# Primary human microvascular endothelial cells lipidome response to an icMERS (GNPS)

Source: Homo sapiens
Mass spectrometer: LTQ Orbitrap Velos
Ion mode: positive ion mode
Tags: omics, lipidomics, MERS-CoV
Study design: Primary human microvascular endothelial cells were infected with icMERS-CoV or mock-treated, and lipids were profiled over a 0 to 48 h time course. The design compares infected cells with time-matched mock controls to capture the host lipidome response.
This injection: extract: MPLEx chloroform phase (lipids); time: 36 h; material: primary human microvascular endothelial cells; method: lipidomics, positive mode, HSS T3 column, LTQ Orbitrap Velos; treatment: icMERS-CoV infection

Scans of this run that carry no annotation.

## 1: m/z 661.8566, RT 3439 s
549.3599 12
550.3640 4
605.4496 100
606.4035 35
643.7062 3

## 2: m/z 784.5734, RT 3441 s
184.0811 100
185.0578 8
600.5135 3
643.6146 8
723.7620 2
724.5433 17
725.5568 10

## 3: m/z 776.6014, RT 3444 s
184.0771 100
185.0573 26
186.0647 9
364.3668 4
387.3551 11
390.2997 35
416.3278 3
758.6838 9

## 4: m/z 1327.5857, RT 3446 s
309.2935 15
410.3610 9
540.5355 10
553.6693 7
718.6453 27
719.6023 7
744.6624 6
748.6811 29
760.7923 17
770.2122 6
770.8647 17
771.7809 28
772.6680 5
774.6816 52
775.8341 36
786.7875 78
787.7520 100
788.7552 22
789.5573 6
962.9171 10
1026.6178 7
1093.6769 10
1117.6116 9
1124.9642 6
1179.0852 8
1271.5436 7
1272.1714 6
1309.3732 10

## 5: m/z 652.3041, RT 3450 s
283.2775 100
295.2949 3
297.2962 3
509.4054 11
633.6101 3
634.7074 19
635.5911 13

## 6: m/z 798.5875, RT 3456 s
184.0386 100
185.0400 13
186.0730 4
614.6406 4
657.6315 10
737.5756 3
738.5858 19
739.5786 16
755.5666 10
780.8495 6
781.5828 3

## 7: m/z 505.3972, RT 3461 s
123.1503 5
137.1818 6
139.1830 3
149.1862 3
151.1974 6
153.1761 5
179.2293 5
193.2466 6
235.2371 3
281.2564 3
283.1945 3
295.3624 8
337.4032 5
361.4364 3
393.3838 7
418.4852 3
421.3046 3
435.4781 5
445.5079 3
446.4369 3
447.4726 6
449.3049 9
450.0475 3
459.4887 6
469.5484 10
487.5225 100
488.5693 5
489.5867 4

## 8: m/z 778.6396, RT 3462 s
95.0848 5
97.1006 5
109.1005 3
111.1161 4
121.1010 3
133.1006 2
184.0726 100
185.0762 42
186.0768 39
187.0807 8
292.2985 3
293.3026 3
386.2739 3
387.2875 33
388.2909 57
389.2950 40
390.2753 10
391.2786 10
392.2818 6
637.5549 19

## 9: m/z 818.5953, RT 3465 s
184.0439 82
508.4926 2
550.3461 14
632.7498 4
633.6296 48
635.6750 3
647.5655 4
677.6007 14
759.5750 100
760.6821 2
775.6441 6
800.9354 2

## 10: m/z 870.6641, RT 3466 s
93.0693 2
95.0848 8
109.1007 3
121.1009 2
124.9992 6
184.0726 83
307.2621 48
309.2773 100
311.2930 3

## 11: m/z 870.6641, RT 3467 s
184.1568 7
307.2946 77
308.1828 2
309.3020 100
351.2955 2
684.8256 3
685.7247 57
729.6522 16
811.7832 8
812.7650 28
852.9527 4
853.8303 4

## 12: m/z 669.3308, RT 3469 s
277.3282 9
295.2921 74
340.0358 24
613.6388 3
650.5104 4
652.2004 100
